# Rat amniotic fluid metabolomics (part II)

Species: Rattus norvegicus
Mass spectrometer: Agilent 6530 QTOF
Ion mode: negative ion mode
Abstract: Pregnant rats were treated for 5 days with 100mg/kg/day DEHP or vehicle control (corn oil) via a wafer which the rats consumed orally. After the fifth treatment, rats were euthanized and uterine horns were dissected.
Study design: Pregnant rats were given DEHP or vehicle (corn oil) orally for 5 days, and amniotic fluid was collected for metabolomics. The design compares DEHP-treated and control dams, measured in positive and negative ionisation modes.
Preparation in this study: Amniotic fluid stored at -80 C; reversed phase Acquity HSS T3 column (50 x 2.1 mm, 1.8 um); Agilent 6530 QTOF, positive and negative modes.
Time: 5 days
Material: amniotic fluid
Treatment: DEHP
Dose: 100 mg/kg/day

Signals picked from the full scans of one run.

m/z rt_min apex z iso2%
498.192 22.64 1.7e3 - -
446.213 22.64 1.2e3 - -
231.932 22.64 1.1e3 - -
148.930 22.64 9.8e2 - -
698.323 22.65 4.9e3 1 -
654.309 22.65 4.8e3 1 13
587.506 22.65 4.6e3 1 17
704.337 22.65 4.4e3 1 -
548.297 22.65 3.9e3 - -
626.321 22.65 3.3e3 1 49
255.232 22.65 3.2e3 - -
640.293 22.65 3.1e3 1 -
573.492 22.65 2.9e3 - -
389.152 22.65 2.5e3 - -
414.172 22.65 2.4e3 - -
766.310 22.65 2.4e3 1 -
616.289 22.65 1.9e3 - -
834.295 22.65 1.9e3 - -
538.270 22.65 1.3e3 - -
394.291 22.65 1.2e3 - -
215.033 22.65 1.2e3 - -
315.234 22.65 1.2e3 - -
834.533 22.65 1.1e3 1 -
678.257 22.65 9.2e2 - -
508.338 22.66 1.9e3 - -
530.323 22.66 1.7e3 - -
618.376 22.66 1.6e3 - -
341.268 22.66 1.5e3 - -
469.266 22.66 1.2e3 1 -
812.454 22.66 1.0e3 - -
918.584 22.67 2.9e3 1 -
440.321 22.67 1.7e3 - -
439.341 22.67 1.1e3 - -
469.144 22.67 1.1e3 - -
830.532 22.67 1.0e3 - -
739.415 22.67 5.1e3 1 -
757.405 22.67 5.0e3 - -
481.169 22.67 4.5e3 - -
655.470 22.67 4.5e3 1 -
738.398 22.67 4.4e3 - -
747.372 22.67 4.2e3 - -
299.257 22.67 3.6e3 - -
455.109 22.67 3.3e3 - -
745.438 22.67 3.1e3 1 -
442.183 22.67 2.5e3 - -
593.165 22.67 2.2e3 - -
472.159 22.67 2.1e3 - -
807.414 22.67 2.1e3 - -
531.194 22.67 2.0e3 - -
490.161 22.67 1.9e3 - -
473.157 22.67 1.8e3 - -
796.407 22.67 1.6e3 - -
543.149 22.67 1.1e3 - -
655.135 22.67 9.7e2 - -
758.417 22.68 4.7e3 - -
826.595 22.68 4.5e3 1 -
715.418 22.68 3.6e3 1 -
714.399 22.68 3.6e3 - -
733.401 22.68 3.5e3 - -
723.374 22.68 3.2e3 - -
760.414 22.68 1.9e3 - -
515.159 22.68 1.4e3 - -
449.154 22.68 1.4e3 - -
587.145 22.68 1.2e3 - -
756.431 22.68 1.2e3 - -
521.166 22.68 1.1e3 - -
731.396 22.68 1.1e3 - -
727.376 22.68 1.1e3 - -
851.399 22.68 9.5e2 - -
501.183 22.69 3.9e3 - -
439.210 22.69 3.6e3 - -
422.133 22.69 3.4e3 - -
476.185 22.69 3.3e3 - -
735.413 22.69 3.1e3 1 -
431.108 22.69 2.2e3 - -
569.163 22.69 1.8e3 - -
631.469 22.69 1.8e3 - -
507.188 22.69 1.3e3 - -
726.376 22.69 1.2e3 - -
483.301 22.69 1.0e3 - -
451.164 22.70 4.6e3 - -
441.136 22.70 3.4e3 - -
453.172 22.70 3.1e3 - -
432.163 22.70 2.8e3 - -
691.419 22.70 2.6e3 - -
709.400 22.70 2.5e3 - -
401.290 22.70 2.3e3 - -
699.373 22.70 1.9e3 - -
423.153 22.70 1.6e3 - -
701.371 22.70 1.6e3 - -
666.396 22.70 1.5e3 - -
697.437 22.70 1.3e3 - -
563.146 22.70 1.3e3 - -
469.276 22.70 1.2e3 - -
491.163 22.70 1.1e3 - -
706.400 22.70 1.1e3 - -
637.149 22.70 1.0e3 - -
477.180 22.71 4.4e3 1 -
417.136 22.71 2.8e3 - -
380.162 22.71 2.6e3 - -
325.237 22.71 2.2e3 - -
315.211 22.71 2.1e3 - -
667.419 22.71 1.5e3 - -
419.317 22.71 1.5e3 1 -
431.316 22.71 1.3e3 - -
399.158 22.71 1.2e3 - -
712.424 22.71 1.1e3 - -
613.153 22.71 1.1e3 - -
519.154 22.71 9.5e2 - -
409.191 22.72 3.6e3 - -
337.193 22.72 2.9e3 - -
452.181 22.72 2.6e3 - -
408.160 22.72 2.1e3 - -
469.268 22.72 1.6e3 - -
537.414 22.72 1.6e3 - -
407.109 22.72 1.1e3 - -
483.189 22.72 1.1e3 - -
405.301 22.72 1.1e3 - -
607.144 22.72 1.0e3 - -
506.327 22.72 1.0e3 - -
594.378 22.72 2.5e3 1 -
556.340 22.73 1.7e3 - -
159.947 22.73 1.4e3 - -
433.331 22.74 3.1e3 - -
101.024 22.74 2.5e3 - -
644.393 22.74 1.9e3 - -
501.321 22.74 1.8e3 1 -
508.128 22.74 1.1e3 - -
172.869 22.74 1.0e3 - -
445.208 22.75 2.3e3 - -
488.161 22.75 1.6e3 - -
232.916 22.75 1.2e3 - -
166.925 22.75 1.0e3 - -
242.943 22.76 4.8e3 - -
502.165 22.76 2.7e3 1 -
446.211 22.76 1.3e3 - -
804.421 22.76 1.2e3 1 52
165.895 22.76 1.1e3 - -
226.976 22.76 1.0e3 - -
104.952 22.76 9.8e2 - -
129.936 22.77 3.2e3 - -
310.931 22.77 2.6e3 - -
378.919 22.77 1.8e3 - -
802.424 22.77 1.8e3 - -
494.109 22.77 1.6e3 - -
121.905 22.77 1.5e3 - -
135.900 22.77 1.3e3 - -
506.133 22.77 1.3e3 - -
414.889 22.77 9.6e2 - -
325.187 22.77 9.4e2 - -
474.208 22.77 1.3e3 - -
421.331 22.77 1.3e3 - -
278.156 22.77 1.2e3 - -
201.887 22.77 9.5e2 - -
102.945 22.78 2.8e3 - -
173.929 22.78 2.8e3 - -
518.154 22.78 2.1e3 - -
661.525 22.78 1.6e3 1 -
182.899 22.78 1.3e3 - -
812.462 22.78 1.2e3 1 -
115.953 22.78 1.2e3 - -
675.538 22.78 1.2e3 - -
532.302 22.78 1.1e3 - -
148.935 22.78 1.1e3 - -
514.197 22.78 9.3e2 - -
130.878 22.78 9.3e2 - -
398.234 22.79 2.7e3 - -
192.928 22.79 2.5e3 - -
504.155 22.79 1.9e3 1 -
372.901 22.79 1.5e3 - -
440.889 22.79 1.4e3 - -
138.896 22.79 1.4e3 - -
508.876 22.79 1.3e3 - -
299.258 22.80 4.1e3 1 -
445.333 22.80 2.7e3 1 -
394.292 22.80 1.4e3 - -
171.137 22.80 1.2e3 - -
521.167 22.82 3.4e3 - -
861.355 22.82 9.9e2 - -
603.372 22.82 4.9e3 1 -
385.103 22.82 3.8e3 - -
615.397 22.82 3.5e3 1 25
731.401 22.82 3.3e3 - -
409.167 22.82 3.2e3 1 -
725.390 22.82 1.7e3 - -
721.381 22.82 1.4e3 - -
606.371 22.82 1.3e3 - -
686.438 22.82 1.2e3 - -
823.633 22.83 5.1e3 1 51
610.392 22.83 4.6e3 1 24
291.209 22.83 4.2e3 1 -
132.939 22.83 4.2e3 - -
684.444 22.83 4.0e3 - -
115.921 22.83 3.9e3 - -
511.472 22.83 3.9e3 1 -
670.431 22.83 3.3e3 - -
381.107 22.83 3.2e3 - -
811.679 22.83 3.1e3 1 -
371.160 22.83 3.0e3 - -
390.130 22.83 3.0e3 - -
722.438 22.83 3.0e3 - -
412.126 22.83 3.0e3 - -
726.392 22.83 2.9e3 1 73
418.162 22.83 2.7e3 1 41
941.636 22.83 2.7e3 - -
370.182 22.83 2.6e3 - -
653.390 22.83 2.5e3 - -
372.148 22.83 2.2e3 - -
414.123 22.83 2.2e3 - -
879.666 22.83 2.1e3 1 -
504.171 22.83 2.1e3 - -
464.181 22.83 1.9e3 - -
354.162 22.83 1.9e3 - -
256.378 22.83 1.8e3 - -
591.413 22.83 1.8e3 - -
652.400 22.83 1.8e3 - -
383.170 22.83 1.7e3 - -
942.654 22.83 1.7e3 - -
351.224 22.83 1.7e3 - -
724.427 22.83 1.6e3 - -
450.168 22.83 1.6e3 - -
681.386 22.83 1.5e3 - -
947.654 22.83 1.4e3 - -
935.619 22.83 1.4e3 1 -
659.404 22.83 1.3e3 1 -
891.621 22.83 1.3e3 - -
153.869 22.83 1.3e3 - -
592.410 22.83 1.3e3 - -
423.150 22.83 1.3e3 - -
931.610 22.83 1.2e3 - -
708.419 22.83 1.2e3 - -
593.410 22.83 1.2e3 - -
848.655 22.83 1.1e3 - -
729.385 22.83 1.1e3 - -
424.149 22.83 1.1e3 - -
452.162 22.83 1.0e3 - -
226.977 22.83 9.8e2 - -
378.139 22.83 9.5e2 - -
655.383 22.83 9.4e2 - -
383.106 22.84 5.2e3 - -
669.430 22.84 3.8e3 - -
278.153 22.84 2.5e3 - -
668.413 22.84 1.7e3 - -
585.395 22.84 1.6e3 1 -
749.365 22.84 9.8e2 - -
215.031 22.84 9.8e2 - -
679.387 22.84 9.6e2 - -
397.235 22.85 4.7e3 - -
459.197 22.85 3.3e3 1 -
614.401 22.85 2.8e3 - -
387.100 22.85 2.1e3 - -
467.371 22.85 2.0e3 1 -
685.439 22.85 1.7e3 - -
607.467 22.85 1.7e3 - -
449.166 22.85 1.5e3 - -
737.424 22.85 1.4e3 - -
607.368 22.85 1.2e3 - -
812.483 22.85 9.4e2 - -
605.367 22.86 3.6e3 - -
397.129 22.86 2.2e3 - -
442.168 22.86 2.1e3 - -
527.184 22.86 1.6e3 - -
590.508 22.86 1.5e3 - -
799.390 22.86 1.4e3 - -
539.132 22.86 1.0e3 - -
699.353 22.86 1.0e3 - -
471.150 22.87 2.9e3 - -
443.157 22.87 2.3e3 - -
589.154 22.87 2.2e3 - -
397.132 22.87 1.7e3 - -
394.292 22.87 1.6e3 - -
651.126 22.87 1.3e3 - -
479.083 22.87 1.3e3 - -
517.156 22.87 1.2e3 - -
463.288 22.87 1.2e3 - -
601.734 22.87 1.2e3 - -
491.111 22.87 1.2e3 - -
469.152 22.87 1.1e3 - -
449.315 22.87 9.4e2 - -
384.259 22.87 4.7e3 - -
515.149 22.87 1.8e3 - -
461.129 22.87 1.0e3 - -
519.150 22.87 9.3e2 - -
373.236 22.88 3.9e3 - -
651.537 22.88 2.5e3 - -
583.135 22.88 1.4e3 - -
363.209 22.88 1.4e3 - -
483.312 22.88 9.8e2 - -
353.199 22.88 9.5e2 - -
447.347 22.89 1.7e3 1 -
826.469 22.89 1.5e3 - -
503.187 22.89 1.4e3 - -
267.232 22.90 2.6e3 - -
559.472 22.90 2.5e3 - -
664.436 22.90 1.9e3 - -
689.429 22.90 1.4e3 - -
411.342 22.90 1.3e3 - -
275.168 22.90 1.1e3 - -
757.421 22.90 9.6e2 - -
417.222 22.91 5.2e3 - -
665.431 22.91 5.0e3 1 44
382.179 22.91 4.9e3 - -
400.150 22.91 4.9e3 - -
410.177 22.91 4.4e3 - -
411.119 22.91 3.6e3 - -
655.404 22.91 3.2e3 1 81
547.182 22.91 2.5e3 1 -
435.186 22.91 2.1e3 1 -
613.522 22.91 1.7e3 1 -
629.386 22.91 1.6e3 1 64
621.438 22.91 1.4e3 1 -
563.502 22.91 1.4e3 - -
423.250 22.91 1.1e3 - -
413.219 22.91 1.1e3 - -
705.424 22.91 1.1e3 - -
641.412 22.91 1.0e3 - -
537.156 22.91 1.0e3 - -
486.210 22.91 9.5e2 - -
715.444 22.92 2.8e3 1 22
401.170 22.92 2.5e3 - -
691.455 22.92 2.2e3 1 -
426.177 22.92 2.1e3 - -
646.420 22.92 2.0e3 - -
444.177 22.92 1.8e3 - -
468.182 22.92 1.7e3 - -
615.168 22.92 1.6e3 1 -
541.165 22.92 1.5e3 - -
648.456 22.92 1.5e3 - -
783.433 22.92 1.5e3 - -
413.118 22.92 1.4e3 - -
497.164 22.92 1.3e3 - -
677.138 22.92 1.1e3 - -
553.200 22.92 1.1e3 - -
427.177 22.92 1.0e3 - -
752.406 22.92 9.3e2 - -
403.306 22.92 1.9e3 - -
395.274 22.92 1.9e3 - -
609.154 22.92 1.3e3 - -
395.136 22.93 1.2e3 - -
483.325 22.93 9.3e2 - -
481.190 22.94 2.6e3 1 35
370.242 22.94 1.8e3 - -
461.133 22.94 1.3e3 - -
474.197 22.94 1.2e3 - -
617.537 22.94 1.0e3 - -
615.536 22.95 4.9e3 - -
677.554 22.95 4.9e3 1 -
471.159 22.95 3.9e3 1 55
461.219 22.95 3.4e3 - -
469.169 22.95 3.3e3 1 -
529.206 22.95 2.4e3 - -
315.252 22.95 1.8e3 - -
442.200 22.95 1.6e3 - -
450.166 22.95 1.1e3 - -
149.992 22.95 1.0e3 - -
665.530 22.95 9.4e2 - -
596.393 22.96 1.0e3 - -
457.209 22.96 1.0e3 - -
826.470 22.97 1.6e3 - -
446.206 22.97 1.5e3 - -
477.302 22.97 3.6e3 - -
445.205 22.97 2.9e3 - -
371.235 22.97 2.7e3 1 -
816.440 22.97 2.4e3 1 74
512.202 22.97 2.3e3 - -
513.280 22.97 2.3e3 - -
198.930 22.97 1.1e3 - -
142.927 22.97 1.1e3 - -
514.275 22.97 1.0e3 - -
300.902 22.97 9.5e2 - -
508.121 22.98 1.8e3 - -
819.430 22.98 1.1e3 1 -
405.219 22.98 1.1e3 - -
521.162 22.98 1.1e3 - -
148.933 22.98 9.3e2 - -
502.175 22.99 3.1e3 - -
115.953 22.99 1.1e3 - -
828.465 22.99 1.0e3 1 50
827.469 22.99 9.7e2 - -
337.236 23.00 3.5e3 - -
467.193 23.00 1.8e3 - -
517.155 23.00 1.4e3 - -
535.180 23.00 1.0e3 - -
518.154 23.01 2.9e3 - -
473.363 23.01 1.4e3 1 -
506.133 23.02 2.1e3 - -
425.362 23.02 1.6e3 - -
375.252 23.02 1.5e3 - -
232.916 23.02 1.1e3 - -
393.138 23.02 1.1e3 - -
508.125 23.02 2.1e3 1 37
516.156 23.03 4.1e3 - -
173.926 23.04 3.0e3 - -
378.918 23.04 2.0e3 - -
316.948 23.05 9.7e2 - -
414.888 23.05 9.5e2 - -
102.944 23.06 3.1e3 - -
508.876 23.06 1.3e3 - -
184.901 23.06 1.1e3 - -
295.261 23.07 2.0e3 - -
